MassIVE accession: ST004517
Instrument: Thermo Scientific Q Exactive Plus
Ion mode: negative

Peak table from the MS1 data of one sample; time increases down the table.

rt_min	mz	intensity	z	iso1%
7.48	384.1970	1.2e5	1	15
7.49	204.0670	1.0e6	1	12
7.49	367.0502	3.1e5	1	16
7.49	585.3266	2.5e5	1	27
7.50	405.1774	2.1e5	1	21
7.52	489.1047	1.4e5	1	31
7.52	459.1518	1.1e5	1	19
7.52	309.0623	2.2e5	1	15
7.52	601.3578	1.3e5	1	32
7.52	334.1779	1.2e5	1	16
7.53	707.3350	1.4e5	1	30
7.54	263.1506	1.3e5	1	14
7.55	121.0297	4.7e5	-	-
7.55	987.5208	2.4e5	1	50
7.56	267.0516	6.8e5	1	12
7.56	785.4080	3.8e5	1	44
7.56	383.0086	2.6e5	1	18
7.56	209.0460	2.1e5	1	13
7.56	710.3465	1.6e5	1	32
7.56	317.1149	1.3e5	1	18
7.57	435.1304	2.7e5	1	23
7.57	305.0673	2.2e5	1	14
7.59	392.1837	1.1e5	1	17
7.61	516.2452	1.2e5	1	30
7.62	740.3933	3.6e5	1	33
7.62	80.3804	1.0e5	-	-
7.64	661.3299	4.4e5	1	33
7.64	269.0497	2.3e5	1	13
7.64	593.1523	1.9e5	1	32
7.64	737.3824	9.3e5	1	33
7.65	500.2513	3.2e5	1	26
7.66	481.2452	4.8e5	1	29
7.66	433.0784	2.5e5	1	22
7.66	389.1522	1.5e5	2	36
7.66	557.2251	1.4e5	1	22
7.67	502.2668	9.0e5	1	23
7.67	317.0309	1.1e5	1	14
7.68	427.2344	1.0e5	1	24
7.71	297.0985	7.4e5	1	14
7.71	167.0353	1.6e5	1	9
7.72	702.3479	1.4e5	1	39
7.72	475.1843	1.4e5	1	22
7.73	315.0154	1.3e5	1	14
7.74	751.3838	1.4e5	1	35
7.75	363.0188	3.6e5	1	17
7.75	279.1244	2.1e5	1	17
7.75	335.1621	1.5e5	1	20
7.75	754.3945	1.4e5	-	-
7.76	377.1613	4.2e5	1	22
7.76	509.2402	2.1e5	1	33
7.77	567.2095	1.8e5	1	32
7.77	423.1670	1.2e5	1	24
7.78	137.0246	9.2e5	1	6
7.78	319.0830	4.3e5	1	17
7.78	811.2400	2.1e5	1	38
7.78	530.2802	2.0e5	1	40
7.78	336.0733	1.3e5	1	17
7.78	631.3834	1.0e5	-	-
7.79	146.9662	4.6e5	-	-
7.79	784.4425	3.5e5	1	31
7.79	85.2722	1.3e5	-	-
7.80	112.9858	9.1e5	-	-
7.80	776.3374	6.4e5	1	41
7.82	350.1517	1.6e5	1	23
7.82	781.4311	8.3e5	1	37
7.83	705.3560	4.0e5	1	32
7.84	547.2042	1.2e5	1	25
7.86	343.1403	4.1e5	1	19
7.86	593.1521	2.4e5	1	26
7.88	459.1517	1.0e5	1	22
7.89	530.2802	1.7e5	1	34
7.89	367.2131	1.4e5	1	24
7.92	209.0459	6.7e5	1	12
7.92	415.1040	4.7e5	1	24
7.92	311.0778	2.1e5	1	14
7.92	795.4108	1.3e5	1	40
7.92	316.0467	2.9e5	1	16
7.92	798.4219	1.2e5	1	38
7.92	81.7138	1.1e5	-	-
7.93	656.2979	7.9e5	2	68
7.93	231.1241	1.2e5	-	-
7.94	293.1037	1.7e5	1	16
7.94	507.1631	1.5e5	1	22
7.94	567.3155	1.2e5	1	25
7.96	241.1086	1.0e6	1	13
7.96	828.4697	3.7e5	1	37
7.96	489.1046	1.9e5	1	22
7.96	513.0352	1.8e5	1	23
7.96	777.3211	1.0e5	1	46
7.96	543.2664	1.0e5	1	26
7.97	253.0358	1.0e6	1	11
7.97	137.0246	7.6e5	1	7
7.97	396.9876	3.4e5	1	15
7.97	144.0457	1.5e5	-	-
7.97	93.0346	1.1e5	-	-
7.98	112.9857	9.7e5	-	-
7.98	287.1504	1.8e5	1	16
7.99	825.4582	7.5e5	1	38
7.99	389.0917	1.1e5	-	-
8.00	415.1980	1.7e5	1	21
